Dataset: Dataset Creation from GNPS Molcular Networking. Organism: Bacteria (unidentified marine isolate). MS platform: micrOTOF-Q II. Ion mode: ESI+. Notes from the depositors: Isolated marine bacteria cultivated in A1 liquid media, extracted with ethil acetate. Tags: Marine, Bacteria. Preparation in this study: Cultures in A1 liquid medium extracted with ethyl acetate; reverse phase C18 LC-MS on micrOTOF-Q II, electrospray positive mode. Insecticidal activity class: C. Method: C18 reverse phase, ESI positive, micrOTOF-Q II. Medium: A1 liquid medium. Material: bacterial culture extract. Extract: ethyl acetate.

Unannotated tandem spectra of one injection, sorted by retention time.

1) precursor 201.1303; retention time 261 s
123.0800 1.00; 128.1045 0.22; 124.0767 0.18; 115.0507 0.15; 105.0619 0.13; 126.0880 0.11; 130.0677 0.10; 97.0591 0.09; 108.0620 0.09; 110.0709 0.09; 95.0238 0.08; 98.0485 0.08; 156.1175 0.08; 112.0713 0.08

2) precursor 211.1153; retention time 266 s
122.0808 1.00; 115.0503 0.82; 98.0574 0.51; 121.0698 0.39; 113.0928 0.36; 96.0695 0.35; 116.0574 0.32; 141.0968 0.30; 93.0521 0.27; 109.0856 0.27; 123.0954 0.22; 114.0579 0.22; 116.1025 0.21; 99.0947 0.21

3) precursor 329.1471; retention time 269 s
329.1502 1.00; 327.1298 0.07; 313.1723 0.06; 110.0896 0.06; 312.1458 0.06; 284.0938 0.04; 97.0694 0.04; 311.1431 0.04; 146.0779 0.03; 96.0077 0.03; 98.9804 0.03; 133.0531 0.03; 283.0816 0.03; 122.0946 0.03

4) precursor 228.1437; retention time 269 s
141.1018 1.00; 113.0321 0.39; 96.0750 0.31; 113.1084 0.29; 169.0904 0.11; 114.1088 0.11; 108.0549 0.09; 107.0464 0.09; 111.0505 0.09; 142.0987 0.09; 109.1002 0.09; 114.0320 0.08; 98.0478 0.08; 97.0790 0.07

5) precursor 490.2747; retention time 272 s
277.1175 1.00; 490.2802 0.59; 107.0500 0.25; 278.1293 0.22; 136.0733 0.08; 153.0665 0.06; 108.0563 0.05; 259.1095 0.05; 118.0761 0.05; 472.2289 0.05; 124.0770 0.04; 381.3914 0.04; 266.0921 0.04; 114.0570 0.04

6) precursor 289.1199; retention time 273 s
287.1242 1.00; 270.1067 0.94; 130.0603 0.74; 118.0613 0.64; 127.0477 0.48; 160.0601 0.48; 123.0936 0.45; 111.0417 0.43; 138.1238 0.42; 159.0627 0.42; 115.0504 0.41; 270.2015 0.39; 285.0901 0.38; 125.0757 0.37

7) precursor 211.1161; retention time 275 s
98.0536 1.00; 113.1038 0.86; 114.0846 0.33; 115.0587 0.32; 122.0890 0.21; 91.0504 0.21; 107.0721 0.19; 100.0777 0.18; 169.0957 0.17; 97.0353 0.17; 93.0594 0.12; 110.0558 0.12; 120.0658 0.12; 123.0742 0.12

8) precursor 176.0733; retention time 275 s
130.0651 1.00; 103.0515 0.56; 102.0466 0.23; 131.0663 0.18; 105.0426 0.16; 104.0555 0.10; 136.0471 0.09; 158.0659 0.08; 133.0751 0.08; 108.0672 0.08; 129.0561 0.08; 160.0606 0.06; 118.0413 0.05; 107.0581 0.03

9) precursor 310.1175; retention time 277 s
136.0618 1.00; 119.0314 0.20; 294.1348 0.16; 291.1232 0.11; 130.0541 0.10; 94.0391 0.09; 118.0608 0.08; 96.0366 0.08; 105.0664 0.08; 250.0932 0.08; 103.0519 0.08; 114.0836 0.08; 106.0600 0.07; 272.0692 0.07

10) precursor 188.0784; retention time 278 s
107.0691 1.00; 138.0392 0.68; 106.0664 0.60; 99.0259 0.60; 97.0044 0.55; 170.0578 0.45; 140.0529 0.42; 130.0653 0.38; 139.0426 0.37; 100.0683 0.26; 103.0487 0.25; 118.0584 0.23; 111.0223 0.21; 141.0393 0.12

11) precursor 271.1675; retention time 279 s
271.1642 1.00; 130.0695 0.17; 109.0795 0.15; 120.0429 0.09; 114.0515 0.09; 111.0903 0.08; 253.0968 0.06; 115.0507 0.06; 137.0741 0.06; 159.0611 0.06; 269.1234 0.05; 138.1483 0.05; 96.0794 0.05; 127.0864 0.05

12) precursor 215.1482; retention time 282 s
114.0885 1.00; 141.1022 0.83; 130.0639 0.78; 113.0804 0.72; 169.1328 0.66; 109.0772 0.64; 96.0755 0.61; 107.0463 0.59; 122.0604 0.55; 126.0656 0.47; 111.0434 0.44; 126.1155 0.44; 101.0745 0.38; 116.0424 0.36

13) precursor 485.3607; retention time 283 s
485.3561 1.00; 102.0893 0.23; 302.1874 0.07; 413.1422 0.07; 259.1021 0.04; 483.2129 0.04; 440.1431 0.03; 470.2478 0.03; 439.1382 0.03; 315.0921 0.02; 414.1622 0.02; 113.1019 0.02; 277.1143 0.02; 431.1435 0.02

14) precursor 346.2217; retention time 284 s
346.2233 1.00; 102.0906 0.34; 344.1823 0.21; 329.1869 0.19; 130.0646 0.14; 282.1134 0.08; 329.0448 0.07; 330.1179 0.06; 312.1859 0.06; 327.1233 0.06; 97.0308 0.06; 109.0687 0.05; 284.1982 0.05; 98.9755 0.05

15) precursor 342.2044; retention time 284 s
324.1818 1.00; 98.0914 0.93; 325.1880 0.78; 130.0645 0.74; 340.1078 0.67; 299.1526 0.50; 126.0502 0.43; 294.0200 0.33; 323.1477 0.30; 114.1007 0.29; 307.1122 0.28; 278.1124 0.27; 267.1104 0.26; 100.0787 0.25

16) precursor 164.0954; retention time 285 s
105.0691 1.00; 103.0488 0.67; 106.0665 0.32; 121.0427 0.27; 160.1702 0.21; 136.0847 0.15; 110.9536 0.07; 91.0475 0.06

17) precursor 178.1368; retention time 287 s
130.0648 1.00; 103.0518 0.58; 104.0579 0.40; 108.0825 0.30; 102.0452 0.24; 122.0872 0.21; 131.0644 0.20; 118.0565 0.19; 93.0574 0.18; 121.0761 0.17; 137.0933 0.12; 106.0631 0.11; 97.0747 0.09; 124.0517 0.09

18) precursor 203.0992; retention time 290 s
111.0412 1.00; 103.0564 0.72; 131.0490 0.66; 115.0499 0.49; 127.0430 0.46; 107.0576 0.42; 141.1253 0.34; 83.0406 0.27; 102.0535 0.27; 116.0545 0.27; 117.0558 0.26; 121.0708 0.25; 130.1067 0.25; 108.0870 0.23

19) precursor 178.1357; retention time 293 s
130.0639 1.00; 104.0561 0.43; 131.0677 0.40; 102.0429 0.32; 103.0532 0.31; 121.0693 0.30; 108.0724 0.20; 132.0668 0.17; 178.1390 0.16; 158.0661 0.14; 129.0534 0.13; 176.1213 0.13; 123.0895 0.11; 105.0666 0.11

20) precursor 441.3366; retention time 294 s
441.3362 1.00; 413.1327 0.43; 439.1697 0.23; 308.0778 0.21; 325.1016 0.21; 282.1099 0.18; 108.0704 0.16; 297.1374 0.16; 364.1129 0.16; 113.0773 0.15; 312.1346 0.15; 265.1118 0.14; 173.1714 0.14; 110.0638 0.13

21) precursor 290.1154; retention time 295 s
290.1172 1.00; 272.1151 0.59; 130.0641 0.52; 288.1365 0.39; 120.0389 0.33; 274.0706 0.31; 97.0322 0.21; 103.0617 0.21; 108.0374 0.19; 115.0770 0.19; 146.0528 0.19; 241.0927 0.19; 141.0698 0.19; 263.0309 0.19

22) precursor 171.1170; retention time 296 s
98.0917 1.00; 106.0663 0.26; 126.0570 0.21; 107.0576 0.18; 102.0748 0.17; 157.0248 0.16; 108.0717 0.15; 112.9977 0.14; 123.0820 0.14; 96.0572 0.13; 113.0303 0.13; 94.0634 0.12; 100.0753 0.12; 106.9743 0.06

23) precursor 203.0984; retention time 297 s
111.0395 1.00; 101.0568 0.73; 130.0694 0.60; 104.0569 0.31; 117.0489 0.28; 143.0642 0.24; 102.0565 0.24; 105.0649 0.24; 131.0584 0.22; 115.0688 0.21; 121.0577 0.20; 119.0850 0.18; 92.0391 0.17; 94.0380 0.16

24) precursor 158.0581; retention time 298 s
130.0645 1.00; 103.0527 0.65; 102.0447 0.37; 89.0301 0.20; 114.9659 0.18; 117.0980 0.18; 136.0335 0.13; 130.1360 0.09; 121.0451 0.07; 112.9354 0.03

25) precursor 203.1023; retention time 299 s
111.0430 1.00; 101.0568 0.85; 103.0470 0.38; 130.0624 0.32; 106.0469 0.31; 104.0527 0.30; 128.1001 0.27; 121.0731 0.24; 113.0337 0.18; 114.0389 0.18; 133.0754 0.17; 115.0693 0.17; 127.0354 0.15; 89.0338 0.15

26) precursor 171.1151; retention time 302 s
102.0426 1.00; 98.0915 0.95; 97.0612 0.85; 114.0955 0.44; 129.0578 0.27; 133.0494 0.22; 126.0353 0.16; 103.0461 0.15; 95.0537 0.14; 99.1108 0.13; 119.0550 0.12; 123.0540 0.12; 127.9887 0.12; 92.0468 0.11

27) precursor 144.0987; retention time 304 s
91.0508 1.00; 112.0153 0.52; 114.0516 0.34; 118.0583 0.27; 115.0262 0.21

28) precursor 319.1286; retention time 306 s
319.1261 1.00; 301.1185 0.25; 283.1023 0.06; 130.0644 0.06; 300.0973 0.05; 302.1221 0.04; 299.0991 0.04; 265.0995 0.04; 115.0511 0.03; 182.0836 0.03; 282.0977 0.02; 317.1228 0.02; 158.0644 0.02; 155.0600 0.02

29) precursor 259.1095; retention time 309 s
107.0475 1.00; 125.0741 0.38; 130.0627 0.38; 91.0536 0.26; 128.0509 0.21; 146.0633 0.17; 259.1075 0.16; 118.0644 0.16; 99.0505 0.15; 132.0482 0.14; 140.0470 0.12; 105.0637 0.12; 115.0595 0.10; 122.0805 0.09

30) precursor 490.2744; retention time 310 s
490.2748 1.00; 472.2499 0.08; 264.1277 0.07; 313.1194 0.05; 310.1066 0.04; 363.1962 0.04; 246.1121 0.04; 290.1438 0.04; 130.0602 0.03; 344.1135 0.03; 340.0367 0.03; 460.2331 0.03; 260.1170 0.03; 399.2310 0.02

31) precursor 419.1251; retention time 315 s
417.2330 1.00; 271.0771 0.93; 272.0831 0.62; 158.0610 0.43; 107.0558 0.36; 130.0569 0.29; 404.1367 0.29; 373.1519 0.25; 416.2426 0.25; 402.1557 0.24; 392.1630 0.23; 120.0783 0.23; 327.0978 0.22; 151.0417 0.21

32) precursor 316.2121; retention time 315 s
299.1015 1.00; 301.1133 0.90; 283.1076 0.33; 300.1031 0.32; 99.0397 0.26; 115.0505 0.18; 258.0882 0.15; 265.1044 0.14; 130.0652 0.13; 270.1309 0.12; 102.0907 0.11; 131.0649 0.11; 281.0986 0.11; 107.0697 0.11

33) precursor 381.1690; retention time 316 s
381.1704 1.00; 249.1257 0.49; 250.1368 0.48; 319.1127 0.39; 258.0973 0.36; 379.1656 0.33; 100.0806 0.29; 363.1503 0.25; 103.1259 0.24; 132.0481 0.23; 162.0538 0.23; 304.1737 0.23; 364.0887 0.23; 328.0543 0.22

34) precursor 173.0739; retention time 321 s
102.0437 1.00; 129.0536 0.51; 103.0436 0.24; 128.0446 0.18; 133.0507 0.12; 130.0615 0.12; 105.0550 0.05; 156.0564 0.03; 104.0450 0.03; 114.0804 0.03; 173.0749 0.03; 98.0882 0.03; 161.0536 0.03; 117.0567 0.02

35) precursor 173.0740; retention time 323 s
102.0442 1.00; 129.0550 0.48; 103.0444 0.21; 130.0598 0.18; 133.0505 0.14; 128.0497 0.13; 114.0924 0.08; 155.0586 0.08; 97.0631 0.04; 105.0530 0.04; 101.0359 0.04; 99.0938 0.03; 104.0497 0.02; 115.0507 0.02

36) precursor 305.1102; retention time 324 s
305.1066 1.00; 277.1125 0.33; 123.0757 0.10; 278.1160 0.06; 287.1452 0.05; 279.1086 0.04; 122.0710 0.04; 303.1342 0.04; 97.0064 0.03; 111.0157 0.03; 289.0995 0.02; 260.0813 0.02; 110.0759 0.02; 288.1121 0.02

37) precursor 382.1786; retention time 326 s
382.1765 1.00; 130.0639 0.23; 158.0584 0.17; 364.1593 0.14; 380.1701 0.10; 159.0710 0.09; 300.0877 0.07; 138.1210 0.07; 340.1148 0.05; 347.1331 0.05; 363.1676 0.05; 148.0375 0.04; 307.1050 0.04; 335.1592 0.04

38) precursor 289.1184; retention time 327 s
289.1170 1.00; 271.1084 0.31; 287.1504 0.26; 272.1081 0.08; 182.0846 0.06; 122.0673 0.04; 123.0754 0.04; 115.0601 0.03; 253.0887 0.03; 140.0511 0.02; 111.0528 0.02; 154.0629 0.02; 130.0639 0.02; 273.1223 0.02

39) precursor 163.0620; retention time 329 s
105.0734 1.00; 95.0575 0.40; 143.0906 0.33; 106.0568 0.11; 136.1163 0.11

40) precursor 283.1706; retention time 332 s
281.1102 1.00; 148.0918 0.15; 130.0583 0.11; 149.0937 0.11; 147.0905 0.09; 113.0286 0.09; 263.1010 0.08; 267.0960 0.08; 103.0466 0.07; 97.0378 0.07; 132.0653 0.07; 264.0895 0.07; 134.0595 0.07; 265.1948 0.07

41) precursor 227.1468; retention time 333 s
114.0896 1.00; 125.0704 0.59; 115.0544 0.25; 109.0711 0.19; 113.1025 0.19; 130.0689 0.16; 108.0798 0.16; 151.1258 0.14; 121.0797 0.14; 101.0534 0.11; 124.0524 0.11; 111.0197 0.11; 86.0528 0.11; 122.0686 0.10

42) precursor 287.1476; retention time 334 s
287.1492 1.00; 271.1028 0.22; 285.1380 0.07; 116.0471 0.05; 268.1136 0.05; 103.0569 0.05; 188.0730 0.04; 91.0515 0.03; 281.2271 0.03; 269.1529 0.03; 98.0703 0.03; 110.0558 0.03; 115.0556 0.03; 129.0832 0.03

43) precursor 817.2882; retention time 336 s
333.0496 1.00; 558.1429 0.87; 539.1512 0.62; 279.1475 0.59; 356.0565 0.57; 560.1337 0.54; 557.2593 0.48; 559.1484 0.44; 334.0493 0.41; 313.0093 0.39; 521.1415 0.39; 374.0708 0.34; 316.0441 0.32; 397.1050 0.32

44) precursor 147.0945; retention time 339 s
104.0481 1.00; 131.0524 0.20; 132.0652 0.13

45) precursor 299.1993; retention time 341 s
261.1200 1.00; 283.1179 0.57; 282.1206 0.48; 130.0652 0.39; 265.0987 0.37; 297.0688 0.35; 107.0475 0.29; 122.0720 0.23; 136.0818 0.22; 146.0551 0.22; 91.0483 0.22; 256.1423 0.21; 133.0883 0.19; 281.1140 0.19

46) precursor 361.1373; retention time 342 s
361.1424 1.00; 333.0487 0.85; 334.0558 0.18; 107.0434 0.17; 130.1545 0.17; 315.0735 0.16; 339.1227 0.16; 356.0683 0.15; 337.0783 0.15; 317.0526 0.14; 345.1407 0.14; 242.0871 0.13; 344.1694 0.12; 271.3183 0.12

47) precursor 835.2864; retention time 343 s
334.0448 1.00; 576.1609 0.98; 575.1645 0.85; 333.0563 0.68; 328.0665 0.44; 315.0508 0.43; 329.0938 0.43; 577.1677 0.42; 574.1751 0.42; 578.1484 0.42; 611.1669 0.39; 356.0602 0.38; 467.0534 0.38; 482.1615 0.35

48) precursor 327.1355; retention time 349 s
107.0499 1.00; 327.1370 0.85; 299.1309 0.37; 136.0825 0.26; 113.0365 0.19; 325.1398 0.18; 108.0524 0.16; 130.1610 0.16; 122.0641 0.16; 309.1353 0.14; 130.0636 0.14; 119.0442 0.12; 283.1143 0.12; 265.1279 0.10

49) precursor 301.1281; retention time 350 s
285.1196 1.00; 130.0631 0.58; 284.1036 0.50; 115.0487 0.11; 103.0543 0.06; 142.0669 0.04; 131.0673 0.04; 117.0663 0.04; 283.1395 0.03; 286.1135 0.03; 129.0571 0.03; 267.1094 0.02; 143.0658 0.02; 284.9645 0.02

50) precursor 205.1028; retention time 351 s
120.0791 1.00; 103.0518 0.71; 91.0506 0.19; 114.0433 0.14; 132.0784 0.12; 131.0521 0.07; 121.0847 0.07; 105.0668 0.06; 104.0543 0.06; 117.0608 0.05; 130.0622 0.04; 115.0473 0.03; 102.0456 0.03; 92.0537 0.02

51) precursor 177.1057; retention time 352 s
130.0655 1.00; 103.0518 0.60; 102.0441 0.17; 131.0664 0.17; 120.0562 0.16; 158.0678 0.13; 128.0458 0.11; 132.0760 0.09; 104.0625 0.07; 95.0599 0.06; 148.0739 0.06; 117.0577 0.04; 120.8649 0.04; 105.0657 0.04

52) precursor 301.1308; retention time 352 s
285.1204 1.00; 130.0647 0.81; 284.1021 0.48; 115.0566 0.22; 103.0515 0.07; 131.0670 0.07; 286.1165 0.07; 195.0922 0.04; 169.0785 0.03; 267.1028 0.03; 142.0611 0.03; 132.0796 0.03; 268.0678 0.03; 116.0498 0.03

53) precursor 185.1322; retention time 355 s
117.0571 1.00; 112.1102 0.81; 128.0613 0.64; 114.0303 0.51; 142.0681 0.45; 114.0863 0.42; 99.0490 0.38; 97.0077 0.35; 106.0276 0.33; 124.0673 0.32; 144.0704 0.32; 112.0367 0.31; 91.0478 0.30; 143.0571 0.27

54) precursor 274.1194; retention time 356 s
256.1115 1.00; 255.1128 0.79; 272.1102 0.72; 130.0672 0.58; 131.0693 0.43; 115.0595 0.42; 113.0684 0.35; 134.0604 0.33; 106.0622 0.25; 116.0511 0.24; 104.0474 0.24; 132.0448 0.23; 146.0569 0.23; 120.0725 0.19

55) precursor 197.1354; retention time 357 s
98.0562 1.00; 124.1099 0.59; 100.0729 0.35; 154.0739 0.19; 169.1329 0.15; 141.1366 0.14; 109.0832 0.10; 97.0431 0.08; 99.0583 0.06; 137.0694 0.04; 101.0750 0.04; 153.0637 0.03; 126.0692 0.03; 125.0994 0.03

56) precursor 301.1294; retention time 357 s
130.0642 1.00; 284.1013 0.72; 285.1180 0.35; 131.0700 0.12; 115.0522 0.09; 103.0518 0.09; 283.1043 0.05; 142.0621 0.05; 286.1109 0.03; 170.0763 0.02; 128.0466 0.02; 132.0760 0.02

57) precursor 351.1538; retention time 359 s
351.1510 1.00; 286.1035 0.14; 334.1339 0.14; 349.1673 0.13; 159.1013 0.12; 146.0812 0.11; 147.0895 0.11; 332.1370 0.10; 158.0612 0.10; 262.0823 0.08; 131.0577 0.08; 318.1086 0.07; 219.1189 0.06; 271.1085 0.06

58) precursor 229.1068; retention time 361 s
115.0526 1.00; 154.0662 0.96; 182.0850 0.40; 155.0717 0.35; 113.0677 0.34; 130.0622 0.30; 181.0796 0.26; 211.0893 0.21; 128.0567 0.20; 129.0569 0.18; 114.0549 0.18; 140.0502 0.11; 116.0583 0.10; 183.0876 0.09

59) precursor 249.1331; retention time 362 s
103.0534 1.00; 91.0502 0.88; 120.0774 0.69; 113.0325 0.36; 128.0466 0.21; 94.0630 0.18; 104.0517 0.13; 92.0485 0.12; 121.0818 0.11; 114.0397 0.10; 97.0369 0.09; 118.0637 0.07; 105.0661 0.06; 129.0510 0.06

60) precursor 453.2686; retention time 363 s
113.0734 1.00; 114.0763 0.36; 227.1400 0.34; 91.0485 0.30; 451.1881 0.27; 120.0763 0.23; 136.1098 0.18; 181.1434 0.17; 263.1311 0.15; 435.1902 0.15; 125.0623 0.13; 103.0528 0.13; 285.1241 0.13; 124.1087 0.12
